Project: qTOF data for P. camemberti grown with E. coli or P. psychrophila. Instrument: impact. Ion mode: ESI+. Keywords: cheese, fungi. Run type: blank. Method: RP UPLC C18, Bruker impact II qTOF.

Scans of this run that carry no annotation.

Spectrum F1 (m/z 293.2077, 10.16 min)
data = [(107.9667, 31), (121.1033, 22), (179.1133, 23), (207.1050, 28), (211.1019, 23), (221.1150, 25), (225.1155, 34), (236.1621, 48), (239.1301, 49), (240.1403, 20), (244.1127, 28), (249.1850, 22), (252.8035, 20), (267.1954, 123), (269.9880, 21), (270.1373, 22), (271.0266, 20), (288.1502, 44), (291.0425, 20), (291.1932, 53), (291.2594, 38), (293.2088, 999)]

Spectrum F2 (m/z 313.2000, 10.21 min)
data = [(164.9308, 50), (251.2115, 42), (255.0427, 54), (256.1508, 57), (256.2694, 53), (271.1376, 41), (277.2124, 48), (279.2352, 40), (288.1101, 54), (289.1175, 57), (293.2103, 47), (294.2384, 44), (294.3246, 43), (295.2106, 75), (295.2635, 47), (296.2602, 90), (305.9571, 48), (311.1213, 72), (311.1452, 83), (311.1645, 40), (311.2197, 132), (313.1996, 999)]

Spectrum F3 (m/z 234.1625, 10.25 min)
data = [(81.0681, 17), (83.1029, 14), (90.9748, 13), (95.0835, 21), (97.0649, 28), (101.0600, 17), (111.0798, 14), (114.0902, 16), (121.1007, 21), (163.1494, 46), (175.1460, 16), (176.1009, 16), (177.0914, 15), (181.1569, 80), (191.9250, 20), (198.1845, 130), (199.1873, 26), (205.0811, 14), (206.1011, 14), (209.0073, 25), (215.9002, 18), (234.1622, 999)]

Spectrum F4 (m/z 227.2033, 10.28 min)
data = [(56.9640, 91), (57.9360, 95), (65.0402, 215), (65.0521, 134), (67.0539, 999), (68.9971, 109), (69.0695, 644), (79.0540, 376), (81.0710, 457), (82.0662, 204), (84.9588, 144), (90.9736, 137), (91.0565, 362), (93.0720, 165), (95.0851, 749), (100.9668, 113), (105.0699, 109), (106.0797, 200), (109.0641, 120), (109.1017, 482), (129.9005, 98), (156.9775, 116)]

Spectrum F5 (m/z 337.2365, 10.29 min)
data = [(80.9489, 66), (82.9431, 30), (137.1312, 52), (139.0354, 30), (179.0041, 32), (197.0754, 30), (218.9975, 29), (239.2506, 32), (256.0266, 29), (277.1265, 48), (277.2147, 39), (293.1986, 35), (317.9507, 30), (319.2284, 34), (320.2131, 29), (331.2160, 54), (335.1283, 39), (335.1836, 99), (335.2192, 268), (335.2614, 58), (335.2966, 38), (337.2360, 999)]

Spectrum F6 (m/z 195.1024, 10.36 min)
data = [(65.0383, 397), (67.0546, 155), (67.9358, 344), (71.0135, 129), (74.9316, 119), (77.0392, 919), (78.0434, 172), (86.9851, 116), (95.0501, 582), (96.0189, 126), (100.9891, 122), (105.0450, 318), (106.0457, 106), (107.0490, 999), (109.0643, 112), (110.0704, 112), (111.0462, 165), (115.9499, 136), (120.0804, 122), (121.0291, 542), (136.9385, 126), (138.9850, 129)]

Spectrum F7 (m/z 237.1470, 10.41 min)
data = [(71.0840, 58), (81.0722, 47), (90.9765, 39), (95.0890, 58), (111.0799, 46), (117.0916, 58), (147.1154, 52), (149.0217, 46), (161.1310, 36), (162.1393, 50), (164.0820, 46), (177.0150, 55), (177.1656, 34), (195.9663, 43), (219.1766, 90), (221.1893, 44), (222.1947, 39), (224.0106, 34), (235.0894, 36), (235.1295, 120), (235.1778, 106), (237.1462, 999)]

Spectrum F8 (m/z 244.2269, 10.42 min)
data = [(69.0680, 62), (95.0864, 61), (109.0988, 60), (129.0546, 61), (144.0987, 58), (166.1255, 60), (170.0826, 108), (182.1158, 71), (190.1667, 61), (203.9753, 74), (207.1767, 74), (209.1879, 61), (222.0182, 60), (225.1856, 81), (226.1804, 727), (227.1978, 193), (228.2028, 90), (229.0737, 64), (229.1844, 64), (242.2615, 79), (242.2858, 525), (244.2289, 999)]

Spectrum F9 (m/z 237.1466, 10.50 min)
data = [(69.0701, 11), (83.0230, 10), (85.0988, 16), (97.0631, 10), (111.1158, 10), (113.9952, 16), (129.0526, 10), (149.1284, 12), (157.1018, 11), (161.0080, 11), (172.9975, 10), (177.0935, 11), (180.8936, 12), (182.0857, 11), (191.1839, 15), (213.9212, 15), (219.1420, 18), (233.0061, 11), (235.0905, 17), (235.1255, 20), (235.1673, 53), (237.1462, 999)]

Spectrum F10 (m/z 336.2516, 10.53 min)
data = [(83.0858, 54), (99.0737, 31), (107.9666, 40), (250.0641, 41), (251.1652, 33), (260.1810, 29), (275.1629, 32), (277.2173, 46), (292.2301, 31), (292.8950, 39), (302.1797, 29), (312.1340, 40), (313.2049, 35), (315.0604, 43), (318.1127, 30), (321.8680, 45), (331.2150, 53), (333.1565, 31), (334.2102, 38), (334.2397, 65), (334.3183, 34), (336.2520, 999)]

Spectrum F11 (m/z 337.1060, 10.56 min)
data = [(82.0257, 18), (142.0471, 13), (175.0084, 13), (185.1182, 18), (195.2076, 13), (200.9474, 18), (229.0761, 14), (237.1409, 16), (246.1588, 15), (250.8957, 14), (279.1370, 13), (280.8965, 13), (295.1881, 39), (298.9069, 14), (313.0049, 14), (313.3077, 17), (334.9225, 17), (335.1225, 41), (335.1677, 35), (335.2178, 80), (335.2555, 62), (337.1051, 999)]

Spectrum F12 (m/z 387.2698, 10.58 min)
data = [(71.0861, 221), (73.9397, 175), (95.0884, 175), (116.0605, 182), (123.0883, 234), (127.9948, 227), (132.9299, 175), (140.9168, 272), (140.9848, 175), (149.0240, 999), (153.0699, 169), (169.0238, 182), (171.1042, 214), (194.0659, 227), (199.9926, 182), (200.1156, 169), (221.0437, 182), (223.1483, 253), (251.8632, 311), (253.8472, 208), (275.1431, 188), (277.0461, 169)]

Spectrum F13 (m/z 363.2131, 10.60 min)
data = [(83.0186, 15), (90.9825, 13), (115.1123, 43), (126.0533, 12), (173.1517, 101), (192.9503, 15), (226.9616, 15), (231.1059, 12), (231.1949, 29), (233.1764, 18), (249.2017, 14), (251.1827, 31), (277.0623, 11), (289.2402, 13), (303.1925, 12), (349.3005, 11), (357.0238, 12), (359.2513, 11), (359.2690, 11), (361.2047, 15), (361.2307, 29), (363.2139, 999)]

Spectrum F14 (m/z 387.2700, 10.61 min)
data = [(69.0691, 160), (69.9596, 147), (80.9476, 160), (81.0682, 134), (84.9605, 218), (97.0661, 134), (101.9500, 269), (109.1020, 235), (119.0851, 311), (123.0312, 151), (133.9833, 164), (149.0237, 999), (150.9483, 139), (158.9959, 143), (166.9199, 185), (200.0256, 147), (201.1511, 134), (207.8793, 155), (213.0459, 151), (281.1024, 160), (327.2504, 189), (387.2682, 705)]

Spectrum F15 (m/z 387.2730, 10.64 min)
data = [(67.0544, 173), (69.0719, 178), (97.0640, 158), (98.9877, 247), (109.0994, 267), (149.0257, 999), (171.0727, 242), (172.9449, 163), (175.0777, 163), (183.0728, 208), (184.9637, 193), (188.9680, 148), (197.0221, 218), (204.0754, 178), (211.0768, 168), (215.9728, 148), (230.1087, 148), (230.9433, 188), (265.0216, 168), (311.2268, 158), (331.2165, 163), (387.2745, 761)]

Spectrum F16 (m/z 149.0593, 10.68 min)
data = [(95.0632, 112), (105.0352, 102), (107.9373, 95), (108.9041, 156), (110.0085, 69), (112.9587, 66), (116.9719, 158), (121.0375, 69), (122.0199, 115), (123.9616, 82), (126.9678, 184), (128.0185, 69), (130.0071, 348), (130.9328, 84), (130.9653, 82), (131.0118, 89), (131.0496, 82), (131.9330, 69), (132.0032, 358), (132.0448, 95), (132.9718, 79), (149.0599, 999)]

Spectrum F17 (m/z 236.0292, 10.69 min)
data = [(66.0470, 171), (76.0319, 129), (77.0403, 82), (90.0331, 65), (91.0542, 163), (92.0469, 61), (93.0578, 559), (108.0030, 78), (117.0740, 63), (124.0224, 65), (125.0301, 102), (129.0707, 66), (134.0706, 61), (139.0536, 194), (140.0609, 81), (142.9727, 71), (152.0630, 377), (175.0275, 92), (176.1117, 79), (183.0270, 199), (184.0347, 999), (199.0447, 162)]

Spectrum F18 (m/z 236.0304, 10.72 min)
data = [(71.0877, 34), (83.0848, 40), (93.0555, 41), (107.9669, 67), (109.0752, 34), (137.0950, 49), (139.1092, 36), (143.0678, 40), (166.9402, 35), (174.0644, 34), (176.9025, 35), (177.0847, 39), (194.0781, 41), (197.1181, 42), (209.0331, 35), (215.0369, 39), (218.1719, 34), (219.1465, 42), (229.0398, 39), (234.1024, 50), (234.1919, 54), (236.0300, 999)]

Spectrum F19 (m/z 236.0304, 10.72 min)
data = [(58.9601, 182), (66.0469, 140), (68.9641, 132), (69.0705, 100), (72.9384, 150), (77.0380, 84), (78.0336, 90), (91.0532, 195), (92.0494, 103), (93.0575, 999), (131.0038, 134), (138.0253, 111), (139.0551, 266), (149.0312, 103), (152.0607, 496), (152.0848, 92), (161.1071, 87), (167.0974, 158), (184.0339, 556), (186.9347, 116), (203.0807, 158), (220.1149, 90)]

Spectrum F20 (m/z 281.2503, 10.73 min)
data = [(83.0219, 156), (115.0855, 144), (123.1148, 192), (135.1165, 250), (149.0228, 247), (151.1098, 171), (179.1427, 241), (183.1702, 141), (205.1934, 194), (221.1961, 144), (223.1890, 189), (227.2021, 189), (241.2481, 141), (247.2415, 156), (263.2376, 312), (265.2156, 168), (265.2529, 327), (279.0937, 492), (279.1697, 165), (279.1995, 271), (279.2293, 171), (281.2481, 999)]

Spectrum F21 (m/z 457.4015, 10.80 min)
data = [(60.0817, 164), (69.0702, 336), (70.0658, 999), (71.0480, 388), (71.0861, 114), (82.0684, 104), (88.0743, 276), (101.9519, 114), (107.0462, 133), (111.0817, 156), (112.0760, 148), (114.0933, 114), (116.0711, 172), (133.0164, 114), (133.1024, 146), (158.9765, 122), (160.9939, 125), (177.9793, 133), (180.8651, 104), (218.9196, 107), (225.0624, 140), (316.3213, 104)]

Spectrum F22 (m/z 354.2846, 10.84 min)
data = [(103.0751, 389), (121.0857, 15), (163.1340, 16), (175.1330, 915), (176.1374, 64), (199.1133, 12), (226.9690, 12), (261.1147, 12), (267.1205, 12), (275.8826, 14), (288.9201, 14), (289.0406, 11), (293.2058, 16), (294.0182, 12), (298.0359, 12), (307.2252, 12), (318.2440, 19), (325.2746, 11), (337.2568, 23), (351.2881, 13), (352.2123, 23), (354.2859, 999)]

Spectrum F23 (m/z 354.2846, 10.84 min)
data = [(59.0486, 130), (68.0492, 53), (80.9483, 63), (83.0843, 156), (87.0443, 647), (89.0595, 162), (97.9903, 56), (101.0952, 125), (103.0754, 999), (106.9915, 71), (107.0720, 92), (109.9720, 57), (124.9582, 77), (145.0935, 71), (149.0741, 86), (156.8956, 53), (168.0807, 79), (187.0261, 56), (197.0866, 57), (302.1544, 57), (311.8376, 80), (352.3111, 53)]

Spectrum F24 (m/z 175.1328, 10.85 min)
data = [(87.0447, 168), (92.0311, 180), (112.9927, 185), (114.0553, 203), (116.9780, 161), (117.9524, 185), (121.1019, 245), (122.0199, 155), (128.9502, 413), (132.9301, 185), (133.9279, 999), (141.9984, 155), (146.9617, 168), (149.0140, 185), (149.9387, 299), (151.9391, 479), (151.9792, 269), (153.9354, 203), (158.9623, 180), (159.0622, 197), (163.0885, 275), (173.1394, 155)]

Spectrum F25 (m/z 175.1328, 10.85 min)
data = [(57.9347, 161), (71.9390, 131), (72.9375, 119), (73.0278, 59), (74.9386, 190), (76.9277, 166), (79.0388, 143), (79.9834, 190), (90.9038, 178), (91.9025, 291), (92.9003, 999), (100.9425, 155), (103.0546, 196), (115.0538, 303), (119.9658, 131), (120.8980, 119), (133.9281, 143), (142.0492, 244), (142.0773, 155)]

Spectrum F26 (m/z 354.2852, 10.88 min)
data = [(62.9896, 297), (71.0857, 267), (74.9305, 188), (77.0051, 302), (79.0546, 178), (83.0857, 287), (84.0811, 193), (87.0435, 287), (89.0624, 396), (95.0924, 277), (101.9548, 173), (103.0761, 999), (129.0739, 173), (131.0860, 183), (133.0147, 183), (157.0174, 237), (177.0638, 203), (187.0962, 183), (202.0619, 218), (228.0994, 228), (265.1433, 257), (351.0096, 203)]

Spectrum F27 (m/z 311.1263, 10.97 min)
data = [(139.1515, 55), (142.9346, 38), (150.1428, 37), (170.1177, 56), (225.1819, 44), (240.0283, 40), (245.2009, 45), (269.8659, 41), (277.2144, 71), (286.1096, 101), (288.1500, 47), (293.2104, 44), (295.2085, 42), (295.2265, 76), (309.0981, 41), (309.1300, 182), (309.1661, 97), (309.2005, 102), (309.2310, 39), (309.2669, 46), (309.3389, 49), (311.1268, 999)]

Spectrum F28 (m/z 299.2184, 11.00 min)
data = [(65.0381, 376), (67.0551, 999), (69.0702, 331), (72.9367, 227), (73.0459, 357), (77.0390, 500), (79.0539, 539), (81.0699, 357), (88.9372, 298), (91.0537, 714), (95.0866, 460), (97.9746, 240), (105.0703, 246), (108.0039, 272), (110.9756, 376), (131.0854, 415), (164.9804, 272), (167.9871, 331), (179.0045, 246), (179.8758, 227), (189.9861, 227), (211.9885, 311)]

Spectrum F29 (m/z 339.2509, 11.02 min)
data = [(195.1248, 9), (209.1297, 6), (233.1956, 6), (255.1916, 13), (270.8432, 6), (272.1068, 5), (274.1846, 6), (278.0393, 6), (295.1882, 6), (313.2000, 7), (315.8840, 8), (321.2600, 9), (337.0761, 107), (337.1049, 19), (337.1931, 18), (337.2335, 75), (337.2619, 9), (339.2507, 999)]

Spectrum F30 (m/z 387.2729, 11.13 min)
data = [(80.9505, 16), (107.9654, 25), (113.1325, 30), (123.1180, 35), (149.0244, 25), (167.0326, 16), (231.1205, 22), (243.9629, 17), (261.1501, 26), (268.2066, 17), (301.1397, 24), (305.0173, 17), (328.1098, 17), (330.9821, 21), (365.8758, 17), (366.1283, 24), (367.4321, 17), (369.2388, 18), (385.1872, 16), (385.2578, 436), (385.2980, 34), (387.2722, 999)]

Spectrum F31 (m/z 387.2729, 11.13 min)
data = [(71.0853, 157), (71.9521, 176), (85.9989, 196), (89.0596, 171), (112.9913, 157), (123.0435, 171), (125.0978, 152), (128.9876, 274), (149.0227, 999), (154.9337, 196), (155.0132, 171), (175.1120, 162), (187.0736, 191), (201.0471, 196), (214.0789, 191), (240.9930, 157), (270.2634, 186), (292.8674, 230), (307.2721, 225), (319.1377, 284), (333.1270, 176), (385.2525, 211)]

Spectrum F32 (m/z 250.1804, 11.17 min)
data = [(99.0815, 21), (107.0678, 25), (109.1121, 24), (115.0789, 22), (115.1104, 22), (149.0221, 104), (153.1323, 24), (177.0548, 63), (191.0210, 22), (191.1159, 22), (208.0124, 24), (217.2124, 34), (225.9300, 22), (233.1885, 23), (233.2324, 23), (234.8695, 42), (234.9871, 33), (235.1687, 34), (248.1487, 69), (248.1715, 36), (248.1950, 22), (250.1783, 999)]

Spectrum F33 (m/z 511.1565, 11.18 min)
data = [(226.9524, 26), (238.1439, 25), (250.2033, 33), (393.3123, 36), (396.0816, 25), (409.8393, 29), (424.0677, 25), (424.8458, 29), (426.9125, 27), (428.1131, 30), (472.2795, 26), (480.2475, 25), (481.8207, 28), (481.8555, 34), (482.1685, 31), (490.2455, 32), (499.6591, 25), (508.8350, 31), (509.2180, 42), (509.2950, 28), (509.3677, 35), (511.1581, 999)]

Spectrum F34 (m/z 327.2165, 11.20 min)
data = [(99.1164, 45), (143.9979, 56), (166.0577, 30), (208.0981, 36), (266.2552, 31), (267.2684, 109), (285.2809, 59), (286.1519, 35), (286.2828, 31), (293.0287, 36), (293.8811, 39), (294.9188, 36), (295.2252, 48), (303.1931, 31), (303.2925, 42), (304.2915, 30), (304.8475, 32), (307.9295, 32), (309.2794, 31), (325.1724, 57), (325.1993, 130), (327.2143, 999)]

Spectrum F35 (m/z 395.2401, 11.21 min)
data = [(123.9384, 163), (137.0620, 287), (149.0240, 163), (167.0910, 163), (257.0183, 155), (263.0701, 167), (301.1325, 159), (309.1493, 171), (319.8539, 247), (329.9268, 143), (331.1387, 175), (331.1589, 195), (337.2656, 171), (343.0425, 267), (354.2697, 147), (359.2148, 179), (371.7065, 167), (393.1671, 207), (393.2190, 255), (393.2540, 386), (393.2985, 466), (395.2409, 999)]

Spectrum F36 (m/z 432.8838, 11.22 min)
data = [(82.0260, 93), (145.0971, 81), (157.0838, 78), (194.1131, 81), (208.9548, 154), (210.9511, 111), (318.9254, 87), (320.9195, 381), (321.9221, 80), (322.9198, 303), (362.9289, 135), (372.1965, 83), (425.2250, 80), (430.1392, 102), (430.2513, 80), (430.8896, 999), (430.9209, 85), (431.2405, 95), (431.2881, 106), (431.3222, 73), (431.3837, 130), (432.8859, 533)]

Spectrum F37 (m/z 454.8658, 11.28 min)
data = [(222.0605, 83), (237.1389, 83), (259.9588, 112), (263.8928, 112), (283.2745, 90), (303.9481, 83), (331.1386, 99), (353.3000, 81), (397.8950, 130), (411.1344, 81), (413.2672, 312), (415.2092, 116), (421.3088, 86), (426.9128, 83), (435.8778, 99), (452.3091, 103), (452.8695, 999), (453.1023, 86), (453.1605, 222), (453.2271, 90), (453.3056, 97), (454.8667, 630)]

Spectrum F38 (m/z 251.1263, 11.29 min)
data = [(59.0516, 39), (71.0860, 32), (149.0237, 38), (177.0554, 38), (180.1137, 54), (192.0726, 42), (193.1970, 34), (193.9225, 36), (193.9981, 50), (195.1235, 31), (207.9812, 40), (216.1508, 35), (217.1935, 36), (224.0967, 34), (225.2210, 35), (229.9946, 58), (233.1886, 50), (246.9563, 36), (249.1136, 41), (249.1428, 33), (249.1845, 210), (251.1263, 999)]

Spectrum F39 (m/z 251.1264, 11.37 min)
data = [(80.9485, 11), (107.9658, 12), (109.1022, 12), (119.0862, 18), (125.1064, 16), (139.1558, 11), (153.0912, 12), (154.0950, 11), (165.9207, 15), (175.1523, 11), (191.0750, 12), (207.2129, 12), (209.9727, 11), (229.0551, 14), (232.8598, 13), (234.1228, 11), (235.1461, 11), (235.2460, 11), (247.1225, 11), (249.1429, 20), (249.1841, 65), (251.1262, 999)]

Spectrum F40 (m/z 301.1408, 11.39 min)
data = [(58.9588, 206), (72.9371, 386), (74.0670, 246), (74.9316, 253), (77.0480, 220), (84.9573, 353), (95.0856, 999), (107.0017, 306), (109.0738, 233), (109.1013, 433), (110.0940, 253), (123.1058, 460), (127.0389, 220), (157.1034, 220), (159.0776, 266), (166.9796, 546), (172.0632, 286), (193.1591, 233), (197.0575, 273), (246.1051, 240), (248.9039, 233), (259.1008, 240)]

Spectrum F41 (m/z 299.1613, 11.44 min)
data = [(95.0492, 19), (113.1342, 16), (195.1789, 16), (213.1510, 31), (225.2225, 17), (239.1479, 16), (239.2370, 57), (241.2455, 16), (243.1317, 17), (257.2462, 70), (257.2812, 19), (258.2461, 16), (259.2548, 24), (275.2588, 52), (279.2329, 19), (282.2094, 16), (282.2819, 16), (283.2602, 37), (283.2847, 16), (297.1313, 18), (297.2348, 25), (299.1612, 999)]

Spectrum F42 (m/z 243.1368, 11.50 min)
data = [(226.1811, 19), (243.1359, 999)]

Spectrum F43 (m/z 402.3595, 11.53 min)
data = [(62.9279, 58), (71.0854, 223), (73.0274, 95), (80.9489, 59), (81.0719, 81), (83.0849, 92), (85.1013, 89), (86.0580, 63), (87.0442, 55), (95.0866, 156), (97.1030, 82), (109.1021, 59), (125.0713, 71), (126.1020, 61), (163.0175, 71), (174.9386, 72), (185.1138, 156), (207.0294, 71), (274.8794, 61), (283.2626, 999), (284.2633, 192), (297.3390, 71)]

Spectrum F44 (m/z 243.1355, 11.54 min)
data = [(243.1355, 999)]

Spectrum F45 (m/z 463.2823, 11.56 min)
data = [(243.1361, 999), (244.1396, 136), (245.1436, 17), (261.1463, 108), (262.1507, 15)]

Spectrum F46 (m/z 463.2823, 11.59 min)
data = [(243.1358, 999), (244.1393, 136), (245.1420, 11), (261.1464, 108), (262.1498, 11), (463.2817, 570)]

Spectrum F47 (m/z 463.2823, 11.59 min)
data = [(243.1359, 999), (244.1397, 152), (245.1419, 16), (261.1459, 119), (262.1491, 14)]

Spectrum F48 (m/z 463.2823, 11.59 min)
data = [(83.0505, 24), (95.0478, 32), (105.0687, 24), (115.9708, 26), (119.0795, 27), (120.9947, 24), (136.9350, 23), (185.0135, 31), (198.8973, 24), (204.9807, 25), (208.0264, 25), (210.9685, 24), (213.0389, 29), (219.0669, 26), (243.1361, 999), (244.1419, 119), (257.8884, 27), (261.1444, 239), (262.1573, 27), (311.9142, 25), (341.1801, 27), (346.1484, 33)]

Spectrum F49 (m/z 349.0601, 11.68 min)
data = [(99.0671, 29), (107.9653, 31), (109.1025, 27), (123.0415, 32), (133.0839, 29), (167.0328, 29), (211.1339, 36), (220.1084, 32), (238.0383, 33), (253.1280, 43), (267.2010, 32), (285.9223, 62), (287.2098, 34), (287.8945, 39), (291.1900, 42), (311.1786, 28), (326.0872, 48), (347.1542, 35), (347.1804, 29), (347.2562, 395), (347.2955, 56), (349.0594, 999)]

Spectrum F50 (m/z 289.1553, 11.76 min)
data = [(71.0838, 20), (83.0222, 21), (112.0908, 20), (119.1052, 20), (127.1092, 19), (162.1387, 20), (185.1522, 28), (206.1333, 19), (209.9453, 20), (220.9322, 40), (224.8685, 19), (224.9307, 19), (227.0263, 19), (227.2063, 21), (229.9636, 21), (237.2169, 41), (244.9764, 19), (271.2276, 25), (273.1659, 20), (275.1945, 21), (287.1966, 70), (289.1545, 999)]

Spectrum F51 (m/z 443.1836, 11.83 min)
data = [(83.0211, 6), (239.0852, 5), (387.1198, 199), (388.1230, 42), (394.8547, 5), (434.8358, 6), (441.2975, 9), (443.1829, 999)]

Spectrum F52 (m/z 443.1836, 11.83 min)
data = [(71.0492, 54), (77.0386, 32), (83.0494, 866), (84.0518, 67), (91.0551, 41), (98.9831, 39), (99.0437, 112), (105.0703, 34), (119.0847, 30), (129.0560, 76), (132.0928, 34), (147.1175, 140), (159.0813, 28), (169.0748, 44), (175.0158, 999), (176.0204, 42), (187.0151, 47), (193.0268, 101), (285.0544, 50), (303.0619, 62), (331.0582, 136), (341.1167, 52)]

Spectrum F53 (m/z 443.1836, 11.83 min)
data = [(73.0645, 50), (77.0379, 195), (83.0490, 928), (84.0516, 69), (91.0542, 310), (95.0493, 59), (98.9847, 156), (99.0445, 75), (105.0694, 58), (107.0488, 52), (115.0534, 49), (117.0693, 58), (119.0839, 61), (128.0623, 50), (129.0690, 49), (132.0941, 82), (141.0696, 102), (147.1169, 307), (175.0155, 999), (176.0211, 77), (187.0182, 69), (193.0245, 60)]

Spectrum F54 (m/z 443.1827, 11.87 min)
data = [(107.9642, 10), (131.0859, 7), (173.1529, 7), (195.0629, 8), (353.2589, 7), (356.0659, 11), (357.1469, 12), (357.3113, 8), (379.8941, 9), (383.1780, 10), (387.1200, 222), (388.1231, 25), (400.8706, 7), (405.9244, 7), (420.1083, 8), (421.5090, 11), (424.8531, 7), (426.9061, 8), (441.1956, 16), (441.2645, 8), (441.2986, 9), (443.1838, 999)]

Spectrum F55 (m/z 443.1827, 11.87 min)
data = [(77.0399, 43), (83.0490, 999), (84.0522, 153), (99.0450, 116), (105.0719, 44), (107.0504, 42), (107.9643, 45), (109.0740, 49), (117.0899, 48), (129.0553, 71), (141.0710, 80), (147.1177, 210), (148.1188, 54), (149.0959, 68), (175.0161, 839), (187.0153, 84), (193.0241, 79), (221.0395, 44), (285.0524, 110), (286.0554, 84), (303.0650, 122), (331.0584, 177)]

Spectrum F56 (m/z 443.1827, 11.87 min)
data = [(71.0504, 85), (77.0376, 97), (83.0490, 574), (85.9974, 78), (91.0545, 300), (95.0477, 91), (98.9849, 85), (105.0752, 102), (107.0872, 87), (116.0623, 91), (119.0858, 203), (128.0635, 95), (132.0925, 123), (141.0720, 184), (143.0836, 83), (147.1181, 178), (157.0084, 123), (175.0158, 999), (187.0184, 93), (191.0764, 89), (256.0317, 102), (351.1355, 91)]

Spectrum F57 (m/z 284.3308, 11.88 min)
data = [(85.1016, 59), (89.0579, 40), (99.1163, 40), (109.1004, 37), (112.1215, 42), (121.1005, 46), (133.1015, 36), (166.9841, 124), (181.1957, 43), (186.0326, 71), (195.1749, 63), (225.1246, 37), (243.1340, 82), (244.9838, 40), (247.2410, 120), (249.1480, 38), (261.0226, 46), (265.2544, 93), (267.2714, 43), (282.2298, 38), (282.2829, 52), (284.3313, 999)]

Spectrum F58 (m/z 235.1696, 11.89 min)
data = [(90.9764, 18), (107.9665, 15), (123.1148, 12), (135.1186, 22), (137.1306, 8), (137.1832, 11), (151.9307, 10), (158.0223, 9), (159.1164, 12), (175.1144, 13), (177.0129, 10), (179.1136, 13), (193.0010, 8), (193.9460, 14), (195.0715, 10), (197.0254, 11), (207.9183, 11), (209.0679, 12), (213.9220, 11), (219.2080, 11), (233.0771, 14), (235.1697, 999)]

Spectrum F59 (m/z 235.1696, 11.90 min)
data = [(77.0378, 274), (79.0534, 414), (92.9038, 299), (93.0706, 213), (96.0788, 171), (107.0508, 591), (117.0756, 231), (120.0439, 207), (131.9754, 231), (134.0561, 225), (135.0451, 213), (139.0711, 311), (144.0814, 177), (145.1014, 244), (162.0919, 268), (180.0685, 317), (181.0737, 207), (182.0838, 201), (207.0914, 999), (208.0306, 171), (219.0873, 207), (221.1047, 311)]

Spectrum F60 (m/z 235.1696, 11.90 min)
data = [(71.9508, 212), (72.9363, 197), (74.9301, 182), (77.0380, 227), (78.9961, 161), (80.9472, 282), (81.0338, 166), (81.1024, 177), (89.0382, 161), (91.0554, 999), (101.9502, 177), (106.1177, 161), (115.0575, 166), (152.9632, 192), (163.9063, 202), (165.0518, 192), (181.0755, 166), (194.0840, 172), (205.0717, 187), (206.0830, 565), (207.0934, 812), (221.1656, 267)]

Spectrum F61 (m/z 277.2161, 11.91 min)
data = [(82.0301, 27), (85.0326, 28), (87.0435, 34), (97.0957, 26), (107.9650, 28), (149.0264, 64), (167.0342, 37), (192.9591, 36), (195.1392, 26), (205.0865, 63), (206.1017, 30), (209.9519, 27), (221.1176, 34), (221.1519, 48), (222.1555, 32), (230.1424, 48), (231.1463, 39), (231.1938, 28), (254.9523, 49), (258.1856, 34), (275.1284, 30), (277.2133, 999)]

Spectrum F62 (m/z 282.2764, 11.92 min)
data = [(83.0847, 145), (95.0859, 176), (97.1004, 130), (99.1322, 130), (109.1017, 196), (111.1163, 158), (123.1175, 138), (135.1193, 189), (166.9867, 515), (175.1625, 115), (198.8572, 115), (199.1663, 127), (204.0470, 133), (223.1664, 122), (226.8829, 120), (239.2350, 120), (247.2393, 161), (259.8944, 112), (265.2173, 135), (267.2586, 125), (280.2204, 168), (282.2781, 999)]

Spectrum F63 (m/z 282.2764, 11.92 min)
data = [(69.0331, 279), (69.0701, 119), (71.0836, 170), (72.9365, 311), (81.0704, 387), (91.0551, 319), (106.0762, 123), (107.0883, 235), (107.9694, 130), (116.9863, 127), (119.0896, 138), (121.0651, 159), (123.0093, 116), (127.0076, 134), (133.0329, 112), (137.0712, 119), (166.9857, 999), (167.9895, 210), (169.0054, 152), (185.0508, 112), (196.0603, 123), (208.1181, 138)]
